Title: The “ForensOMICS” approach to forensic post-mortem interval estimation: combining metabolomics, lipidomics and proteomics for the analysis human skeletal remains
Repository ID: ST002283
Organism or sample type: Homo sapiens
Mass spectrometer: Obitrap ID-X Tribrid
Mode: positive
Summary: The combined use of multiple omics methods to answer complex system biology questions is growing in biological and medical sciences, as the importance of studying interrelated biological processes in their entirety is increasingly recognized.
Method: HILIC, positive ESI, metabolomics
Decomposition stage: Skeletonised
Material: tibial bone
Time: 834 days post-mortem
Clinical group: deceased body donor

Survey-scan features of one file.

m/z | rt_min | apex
708.5098 | 0.05 | 9.8e4
173.4581 | 0.11 | 7.2e4
173.4589 | 0.17 | 1.6e5
423.7762 | 0.18 | 4.3e4
173.4618 | 0.19 | 1.9e5
640.4022 | 0.19 | 5.9e4
328.2321 | 0.32 | 8.4e4
887.6072 | 0.32 | 5.4e4
372.2587 | 0.34 | 4.3e4
173.4586 | 0.43 | 7.0e4
857.5961 | 0.44 | 2.0e5
709.4435 | 0.44 | 1.9e5
731.4565 | 0.44 | 1.8e5
708.5096 | 0.44 | 1.5e5
567.3601 | 0.44 | 1.2e5
665.7939 | 0.44 | 9.3e4
284.2059 | 0.44 | 9.0e4
572.9317 | 0.44 | 7.3e4
924.6392 | 0.44 | 7.0e4
644.4072 | 0.44 | 6.9e4
945.6497 | 0.44 | 6.0e4
833.6362 | 0.44 | 5.9e4
629.4691 | 0.44 | 5.8e4
902.6254 | 0.44 | 5.7e4
543.3389 | 0.44 | 5.3e4
364.3415 | 0.44 | 5.2e4
578.7452 | 0.44 | 5.2e4
837.0871 | 0.44 | 5.2e4
600.4667 | 0.44 | 5.1e4
776.4833 | 0.44 | 5.1e4
600.3808 | 0.44 | 5.0e4
672.4088 | 0.44 | 4.7e4
422.3835 | 0.44 | 4.7e4
741.4647 | 0.44 | 4.7e4
863.5343 | 0.44 | 4.4e4
887.6073 | 0.44 | 4.3e4
499.3126 | 0.44 | 4.2e4
858.0979 | 0.50 | 1.5e5
753.4691 | 0.50 | 9.9e4
668.9817 | 0.50 | 8.0e4
651.4541 | 0.50 | 7.5e4
710.4464 | 0.50 | 5.8e4
866.0961 | 0.50 | 5.6e4
378.3576 | 0.50 | 5.2e4
885.5478 | 0.50 | 4.3e4
553.0191 | 0.54 | 7.6e4
637.1125 | 0.57 | 5.2e4
863.5338 | 0.62 | 4.5e4
597.0446 | 0.62 | 4.3e4
757.0338 | 0.63 | 4.3e4
173.4611 | 0.64 | 2.4e5
597.7494 | 0.64 | 7.8e4
602.9424 | 0.64 | 4.3e4
173.4588 | 0.74 | 2.1e5
821.5674 | 0.76 | 1.4e5
555.3519 | 0.76 | 1.1e5
539.0480 | 0.76 | 1.0e5
611.3864 | 0.76 | 8.7e4
710.4466 | 0.76 | 5.6e4
815.0746 | 0.76 | 5.6e4
680.8037 | 0.76 | 5.5e4
554.3918 | 0.76 | 5.2e4
584.4718 | 0.76 | 4.9e4
430.2639 | 0.76 | 4.9e4
844.5842 | 0.76 | 4.8e4
240.1796 | 0.76 | 4.8e4
798.4984 | 0.76 | 4.4e4
509.4592 | 0.76 | 4.3e4
492.3759 | 0.77 | 4.6e4
577.7425 | 0.82 | 2.5e5
636.7784 | 0.82 | 1.0e5
797.9969 | 0.82 | 9.3e4
514.3891 | 0.82 | 6.7e4
888.1084 | 0.82 | 6.7e4
479.6428 | 0.82 | 6.0e4
600.3809 | 0.82 | 5.2e4
627.4344 | 0.82 | 4.7e4
538.6780 | 0.82 | 4.2e4
173.4617 | 0.90 | 1.2e5
578.7454 | 0.99 | 4.9e4
240.1515 | 0.99 | 4.5e4
173.4589 | 1.01 | 1.4e5
146.9798 | 1.11 | 2.0e5
946.1504 | 1.11 | 5.0e4
864.0362 | 1.11 | 4.9e4
598.4185 | 1.12 | 5.2e4
512.8207 | 1.12 | 5.0e4
495.8129 | 1.12 | 4.7e4
196.1255 | 1.12 | 4.5e4
523.3343 | 1.14 | 1.6e5
552.6850 | 1.14 | 1.5e5
508.9928 | 1.14 | 8.1e4
466.4092 | 1.14 | 5.0e4
640.7367 | 1.14 | 4.8e4
844.5842 | 1.14 | 4.3e4
564.0702 | 1.14 | 4.2e4
509.6978 | 1.14 | 4.2e4
127.0861 | 1.27 | 5.0e4
173.4606 | 1.34 | 1.3e5
173.4581 | 1.37 | 1.3e5
